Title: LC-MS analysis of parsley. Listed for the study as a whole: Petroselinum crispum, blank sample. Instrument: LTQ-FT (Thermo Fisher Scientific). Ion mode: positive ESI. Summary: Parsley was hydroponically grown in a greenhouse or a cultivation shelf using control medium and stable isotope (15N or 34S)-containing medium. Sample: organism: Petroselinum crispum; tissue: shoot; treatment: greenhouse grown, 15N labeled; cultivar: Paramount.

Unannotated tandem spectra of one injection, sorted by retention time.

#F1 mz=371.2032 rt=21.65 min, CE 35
110.8631 1
133.0145 100
146.9950 1
177.1297 2
202.9549 1
209.1227 1
264.8737 2
325.0975 3
327.1292 1
335.1109 2
353.2616 6
355.2600 2

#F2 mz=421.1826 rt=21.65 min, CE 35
136.9697 8
147.0406 1
165.0026 14
183.0155 100
377.2306 1
403.0586 4

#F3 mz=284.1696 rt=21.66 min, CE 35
95.0877 14
96.9883 14
109.0980 24
115.1103 8
123.0634 12
134.9652 14
151.1932 10
163.2129 14
167.0482 21
223.0671 19
230.7361 9
238.0352 13
239.1518 22
242.1534 21
248.1887 28
248.9091 56
256.1628 9
265.2988 32
266.2192 56
267.0345 11
268.2015 9
270.1237 100

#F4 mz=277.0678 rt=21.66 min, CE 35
125.0347 1
130.9220 1
151.0311 1
153.9583 1
161.1898 2
171.1420 1
175.0085 1
181.1191 1
186.9533 1
203.1462 2
204.8931 3
213.1771 3
217.8240 2
231.1403 16
235.1017 100
241.2366 1
245.0646 2
249.0131 7
258.2206 2
259.0326 18
260.9992 2

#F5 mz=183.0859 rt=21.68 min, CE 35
68.9893 1
111.0204 1
129.0597 4
136.9953 16
141.9047 3
146.9630 19
164.9533 100

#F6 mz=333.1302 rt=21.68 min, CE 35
109.0871 2
136.8700 1
152.9906 6
171.0996 8
315.1401 100

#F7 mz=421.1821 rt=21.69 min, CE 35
137.0434 8
146.9853 1
164.9915 14
182.9834 100
403.0662 2

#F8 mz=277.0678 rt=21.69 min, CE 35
121.1390 1
133.0179 1
144.0219 1
146.1218 1
147.0629 1
163.1921 1
171.0848 1
177.2143 2
179.1087 3
184.9201 1
191.2327 2
205.0902 3
215.0645 1
221.2419 3
231.0364 9
235.1220 100
247.0963 1
248.9961 3
259.1762 27

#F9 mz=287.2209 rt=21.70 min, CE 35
105.9746 10
107.0058 11
124.0792 38
124.9558 88
155.0711 11
165.1311 14
175.0166 11
188.9642 9
203.0229 51
217.0421 9
223.0861 13
225.0407 23
227.2118 11
241.0689 25
243.2556 8
245.2633 17
245.9675 20
251.1497 9
259.2723 9
264.0894 21
269.0903 100
270.9611 14

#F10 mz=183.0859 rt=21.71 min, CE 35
111.0745 1
128.9691 4
136.9958 15
141.9642 4
146.9976 18
164.9714 100

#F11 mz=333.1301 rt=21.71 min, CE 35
109.0140 2
137.0226 1
152.9761 6
170.9805 8
292.0539 2
315.1246 100

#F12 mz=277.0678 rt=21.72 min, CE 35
149.0515 2
150.9087 1
161.1146 1
165.1177 2
171.1577 2
172.0849 2
177.2265 1
186.9475 1
193.0797 2
201.1248 3
213.1299 3
217.2200 2
218.9251 2
227.2364 1
231.1595 4
235.1298 100
235.9009 4
248.9669 6
259.1162 20

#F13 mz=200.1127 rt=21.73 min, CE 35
73.9633 1
84.0074 3
94.0246 3
96.1140 2
97.0779 3
99.9111 1
101.0408 2
108.0430 2
111.0057 2
112.0514 2
122.0494 2
125.0468 1
126.0798 1
128.9976 2
129.9341 1
140.0540 2
154.1644 2
156.0068 1
158.8914 100
172.0602 4
182.1178 22
183.0459 39

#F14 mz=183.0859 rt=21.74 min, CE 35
68.9056 1
99.0151 1
110.9264 1
128.9682 4
136.9982 15
141.9476 5
146.9658 21
164.9882 100

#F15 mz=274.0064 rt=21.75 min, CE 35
95.1251 15
135.0332 22
148.9851 31
163.2116 48
164.9906 10
172.1769 8
174.1924 9
175.0473 23
189.1608 17
201.0750 15
202.1520 11
211.0125 9
215.0695 11
229.9659 17
231.1701 13
232.1370 19
232.9554 16
245.1803 10
246.1945 10
255.2252 52
256.1841 100
257.3135 8

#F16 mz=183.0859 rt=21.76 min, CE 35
111.9968 1
136.9850 4
138.0668 19
141.8309 2
142.9840 2
148.0633 5
165.9080 100

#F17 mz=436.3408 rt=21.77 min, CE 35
148.9383 3
183.1328 1
193.0024 1
200.9640 1
278.9939 3
301.8893 1
309.0100 2
319.0923 1
347.8505 2
360.0673 5
376.3245 2
390.9029 100
392.0921 1
393.3710 2
406.0059 2
418.2021 8
419.1903 4
420.4230 2

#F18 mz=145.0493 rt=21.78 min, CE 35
84.9737 2
98.8953 25
126.9300 100

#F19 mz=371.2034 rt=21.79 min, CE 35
123.9012 20
132.1533 10
132.9912 100
134.0334 67
175.0300 7
177.0992 10
177.8855 6
202.0335 5
239.1924 15
278.2505 6
283.0607 8
291.2135 8
308.7878 7
310.2221 26
312.1111 10
316.1407 6
326.0674 15
327.1616 30
337.1747 13
343.8496 10
355.3736 27
356.1550 14

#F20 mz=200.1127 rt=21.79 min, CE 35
79.9043 2
80.9735 3
81.8783 4
84.1192 7
87.0750 5
95.9557 4
98.0060 11
101.0431 5
112.0811 3
115.9214 6
122.0747 7
136.0579 4
137.9799 3
142.0466 2
154.0182 8
157.8327 2
158.8647 30
164.1268 7
165.1606 2
172.0362 8
181.9908 57
182.9932 100

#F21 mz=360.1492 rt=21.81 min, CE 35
106.1211 2
106.9305 2
173.0875 2
198.0070 5
240.8298 2
254.1199 2
255.0556 1
288.2596 4
297.3363 2
306.2568 4
306.9211 3
313.9188 12
314.6897 2
318.2865 2
324.8377 12
328.1437 1
330.0621 2
340.3550 2
341.3824 100
342.2754 19
343.1753 7

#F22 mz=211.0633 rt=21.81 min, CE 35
86.9464 2
104.8985 12
120.9933 4
122.8496 3
138.9143 5
147.0023 2
164.9566 2
192.9449 100
194.0242 3

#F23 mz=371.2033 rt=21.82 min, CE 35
123.9632 5
133.0774 100
134.0739 72
145.0134 6
209.2608 8
213.1133 6
242.1966 6
242.9774 5
267.2007 5
280.2381 7
282.9857 5
290.7234 9
299.2614 5
300.1987 23
309.3705 5
327.2016 34
327.9884 12
330.0876 13
337.0448 15
354.1591 52
355.0247 16
356.3079 15

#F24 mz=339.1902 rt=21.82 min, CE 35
127.0522 1
131.0234 2
133.0586 14
134.9701 3
148.9996 2
177.2130 15
189.1132 7
207.0298 47
223.2280 2
233.1228 2
249.0030 2
266.8645 4
277.1269 4
279.0768 3
280.3325 2
292.9794 100
295.2194 1
298.1837 3
307.3130 1
311.1008 4
321.1755 28
330.3268 2

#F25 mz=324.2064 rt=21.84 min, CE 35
212.0924 4
268.1823 100
279.0911 2

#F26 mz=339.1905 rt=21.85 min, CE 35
103.0644 1
130.9306 4
132.0507 2
132.9851 13
177.0702 10
183.0332 1
189.1408 18
207.1245 58
222.9616 2
234.9061 3
266.1773 2
267.0955 1
270.8553 3
283.1471 4
292.9980 100
295.1342 3
297.1978 3
310.9206 3
311.6895 1
321.1240 28
322.3927 2
323.1710 1

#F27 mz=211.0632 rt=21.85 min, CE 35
86.9420 2
104.9441 11
120.9127 4
122.9399 4
138.9429 5
146.9818 2
164.9587 1
192.9494 100
193.9573 2

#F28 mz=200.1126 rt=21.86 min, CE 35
80.0709 2
82.9459 9
88.0130 4
95.9935 5
96.8912 10
97.9870 3
110.0485 4
111.0051 9
111.9874 7
122.1105 5
126.9779 2
137.8863 5
151.9934 2
153.9383 4
156.1089 2
158.9722 50
164.0889 12
171.8496 9
177.1770 4
182.0036 33
182.9459 100
184.0148 7

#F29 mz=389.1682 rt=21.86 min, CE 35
171.1340 11
181.1756 6
189.0135 61
206.9819 100
231.0385 8
239.2395 15
241.2827 5
254.9413 7
255.9355 5
275.2832 9
291.1525 8
301.1122 16
311.3158 8
316.7190 6
323.0613 6
326.2828 9
329.9752 17
331.9880 10
342.2519 11
370.7175 17
371.3742 92
372.3046 16

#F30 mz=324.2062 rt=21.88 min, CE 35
212.0875 3
268.1241 100
278.8814 2

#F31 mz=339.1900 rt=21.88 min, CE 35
124.8990 2
133.0820 10
159.1776 2
177.2002 8
189.0782 19
207.0336 70
209.1116 1
218.9278 3
221.1407 1
241.0816 1
249.0227 1
269.3280 1
276.9007 2
279.0831 1
293.0338 100
295.0784 8
303.0794 4
309.1436 1
311.0890 3
318.0857 3
321.2075 19

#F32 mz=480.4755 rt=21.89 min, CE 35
137.0368 29
138.1398 27
182.9156 100
183.9910 32
229.0656 43
295.0872 61
300.0594 33
301.9702 37
314.0755 27
318.0290 30
319.0457 87
336.2697 28
348.1347 45
350.1805 27
374.9567 49
376.3460 72
391.1046 42
434.2374 33
438.8205 74
462.3736 40
463.2774 71
464.0775 45

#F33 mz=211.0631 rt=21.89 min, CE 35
86.9618 2
104.9587 10
120.9001 4
122.9358 4
138.8238 5
147.0236 3
165.0512 1
192.9980 100
194.0086 2

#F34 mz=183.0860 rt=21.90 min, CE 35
130.0243 1
137.1073 4
138.0164 16
142.0590 2
142.9771 3
148.0157 6
163.1082 1
165.9911 100

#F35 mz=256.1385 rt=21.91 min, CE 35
130.0252 6
131.1369 1
195.9985 1
210.2348 3
211.0447 3
211.7888 1
214.8571 3
228.1889 1
238.2452 19
238.9582 100

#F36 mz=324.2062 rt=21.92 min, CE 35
212.1243 3
268.1309 100
279.0966 2

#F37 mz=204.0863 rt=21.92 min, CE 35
83.9039 10
85.0048 18
95.9471 17
97.0385 5
114.0030 61
125.9562 48
127.0241 7
133.0553 5
138.0330 18
144.1392 30
144.9939 56
149.9925 8
156.0323 30
158.1121 4
160.1027 5
161.9639 14
163.0077 50
168.0088 100
176.0999 5
180.7798 7
185.9816 63
186.9415 30

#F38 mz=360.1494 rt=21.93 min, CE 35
106.0634 1
110.1328 1
183.1375 2
188.9272 2
212.0020 1
229.2215 2
258.2004 1
259.0834 1
275.1955 3
286.1479 2
288.8287 2
295.6812 1
299.1340 5
300.1219 1
306.3203 2
315.3440 6
316.1240 1
324.1595 2
324.8934 23
340.2383 3
341.3990 100
343.0608 3

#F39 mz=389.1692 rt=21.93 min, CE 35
183.1430 9
184.1514 7
188.9852 39
207.0174 100
227.0495 15
231.0797 7
255.0827 24
264.9903 13
312.6835 21
313.3054 5
315.1658 13
326.2360 8
328.9141 13
335.0840 6
343.0672 26
344.9466 12
353.2385 9
354.2684 15
366.1399 6
369.2559 7
370.7287 22
371.3313 59

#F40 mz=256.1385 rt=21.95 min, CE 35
130.0642 6
149.0762 1
149.8248 1
210.1062 1
211.0405 6
213.9058 1
228.0115 3
238.2440 29
239.0634 100

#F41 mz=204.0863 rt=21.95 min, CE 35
59.9627 87
84.8977 16
95.9108 26
96.8697 6
97.9216 5
99.0255 4
113.9348 82
125.9470 63
127.0315 12
137.9779 26
143.9750 36
145.0690 76
146.9147 9
150.0233 9
155.9445 27
161.0411 3
163.0462 67
168.0042 100
176.1121 5
180.9589 15
185.9686 92
187.0006 38

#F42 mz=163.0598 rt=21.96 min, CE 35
84.9364 1
89.0493 2
98.9205 1
102.9811 20
107.0032 8
114.9503 1
116.9340 36
120.9317 100
126.9204 3
134.9276 7
145.0067 88

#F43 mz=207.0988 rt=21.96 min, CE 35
88.9662 10
91.0496 2
106.9640 1
120.9736 2
123.0781 1
126.9605 2
128.9875 2
133.0539 21
137.0431 1
145.0414 15
147.0057 4
150.9657 42
160.9239 6
163.0728 2
165.0217 2
170.9824 5
175.0316 1
176.0908 2
176.9404 2
179.0608 3
189.0101 100

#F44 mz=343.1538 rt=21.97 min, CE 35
125.0457 2
132.9825 5
201.1881 2
211.0379 59
213.2560 3
222.9449 2
229.1972 2
231.0609 2
261.0637 2
276.2018 3
283.3563 6
287.0919 4
289.9401 3
296.8341 13
298.0423 6
307.1483 2
315.3641 32
324.3984 100
325.2565 52
327.2115 3
328.2958 2
339.1076 2

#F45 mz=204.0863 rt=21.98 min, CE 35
84.0117 6
84.9214 19
95.9848 20
96.9171 4
107.8878 2
110.0318 4
113.9528 64
125.9469 50
127.0072 10
138.0668 21
143.9843 27
145.0356 52
147.1373 2
150.0463 5
155.9891 29
162.0122 7
162.9382 58
168.0158 100
176.0564 2
180.8895 11
186.0449 74
187.0619 20

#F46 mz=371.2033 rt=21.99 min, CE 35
129.0105 2
133.0565 100
146.9831 4
176.8670 3
184.9673 2
191.0775 3
209.1253 4
221.1575 4
237.1328 3
254.7887 2
265.2432 2
283.3147 4
309.1259 4
310.3062 2
315.1178 2
325.0208 3
327.0283 4
329.0117 2
334.9263 1
352.2135 4
353.0683 10
355.2127 6

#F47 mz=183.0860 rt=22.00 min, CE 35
69.0103 2
99.0365 1
111.0136 2
128.9953 6
136.9965 11
141.9407 5
147.0145 31
164.9671 100

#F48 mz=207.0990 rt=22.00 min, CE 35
72.9376 1
88.9665 7
90.9819 2
101.0198 1
106.8960 1
126.9331 2
129.0087 2
132.9586 25
145.1086 15
147.0709 3
149.0474 2
151.0617 46
161.0726 7
163.1404 3
165.0401 2
170.9100 5
176.0473 2
177.0190 2
178.9781 4
189.0541 100
191.0724 2

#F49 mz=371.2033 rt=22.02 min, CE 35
133.0556 100
146.8552 2
165.1197 1
177.0419 6
189.2237 2
220.9155 1
237.1039 3
239.2168 2
258.7280 1
265.1127 4
281.1411 2
283.2502 4
297.0831 2
309.3062 5
310.2780 1
325.2328 4
334.8602 3
343.3777 5
353.4187 5
355.1900 4
356.4225 2
361.6831 2

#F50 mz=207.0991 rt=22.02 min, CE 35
88.9896 5
91.0241 3
120.9143 1
123.0634 1
127.0363 1
128.9314 2
133.0590 18
144.9975 11
147.0623 3
149.0246 2
151.0602 32
161.0084 7
163.0340 1
164.9611 1
170.9666 4
174.9315 1
176.0352 1
179.0313 4
189.0755 100

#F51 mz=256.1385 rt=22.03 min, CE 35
88.0790 1
123.9972 1
129.0269 1
130.1325 10
131.1191 3
208.1367 3
210.2383 5
210.9837 3
212.0464 3
213.1818 2
215.0078 3
220.1659 2
226.2082 2
228.0820 4
236.9834 3
238.0849 21
239.0388 100

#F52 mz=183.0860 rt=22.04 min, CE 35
68.9934 2
99.0107 2
111.0325 2
128.9815 6
137.0049 13
141.8448 6
146.9963 32
164.9187 100

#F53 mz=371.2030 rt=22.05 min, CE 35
133.0655 100
146.9335 4
154.9901 2
165.1202 2
177.0845 7
209.1345 8
223.2765 2
241.0518 2
251.2423 2
259.1294 6
283.1481 2
293.0631 2
309.1145 11
312.8819 2
325.0457 7
327.2291 2
328.0757 3
338.9477 2
342.2542 3
343.2471 3
353.0678 20
355.0184 8

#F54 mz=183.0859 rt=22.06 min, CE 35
68.9587 2
99.0071 1
110.9927 2
129.0535 6
137.0168 11
141.9726 5
146.9407 31
164.9532 100

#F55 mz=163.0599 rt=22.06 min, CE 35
60.9189 1
74.9137 2
84.8933 2
86.9700 2
88.8794 4
98.9410 3
102.9182 23
105.0083 6
107.0304 11
114.9447 1
116.8811 38
120.9261 100
126.9629 5
131.0781 1
134.8287 9
144.9964 87

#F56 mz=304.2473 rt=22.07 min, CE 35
102.9173 2
141.1138 3
141.9767 3
155.8205 2
158.1098 3
162.8947 6
172.1214 8
186.0400 11
195.8954 4
214.2440 6
223.1333 6
228.0530 3
243.7685 3
245.1215 3
257.8364 17
261.9562 4
262.9539 19
275.8450 3
279.7781 4
280.8104 9
286.2171 100
286.9437 95

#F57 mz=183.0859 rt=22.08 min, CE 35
68.9112 2
98.9447 2
110.9733 1
129.0437 6
137.0402 11
142.0075 6
146.9864 33
164.9477 100

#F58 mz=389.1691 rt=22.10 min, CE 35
112.9525 5
117.1284 10
133.0975 6
143.0647 5
149.1296 10
164.9932 11
177.1603 7
189.0473 61
207.0993 54
213.0551 5
227.0648 31
257.0517 7
285.1423 6
290.9026 10
297.0969 15
301.2817 7
313.0143 5
326.2987 16
331.0926 6
358.7199 8
371.3013 100
375.2654 4

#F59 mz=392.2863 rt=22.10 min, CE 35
149.0046 100
150.0536 30
166.8344 16
167.8779 8
182.8179 4
230.2380 3
260.7355 10
261.9308 6
267.7453 2
274.0394 3
275.2186 2
279.0356 20
279.9151 15
285.2960 3
287.8106 2
304.1658 4
312.0695 3
330.0596 2
333.1783 2
346.8445 7
361.9748 2
374.3555 10

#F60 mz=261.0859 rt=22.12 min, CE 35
85.0133 1
130.9747 100
147.0281 4
171.0959 3
181.0043 2
214.9877 6
219.2298 1
219.9604 4
243.1910 13

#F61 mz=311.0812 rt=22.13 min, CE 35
116.9488 2
132.9976 1
144.9881 2
162.9897 26
167.0613 5
171.0571 13
180.9411 100
189.0592 17
217.1600 1
235.0107 18
265.0611 3
275.0363 2
283.1088 2
293.0732 20

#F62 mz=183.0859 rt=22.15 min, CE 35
68.9104 2
98.9551 1
110.9314 2
129.0175 6
137.0206 10
141.9651 7
146.9782 34
164.9589 100

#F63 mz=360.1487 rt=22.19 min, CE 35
106.0733 3
215.8813 2
259.8421 3
277.1353 2
288.9568 1
297.8169 3
314.1555 13
316.2701 1
319.0881 2
324.8961 27
326.0731 4
341.3715 100
342.2419 11
342.9254 6
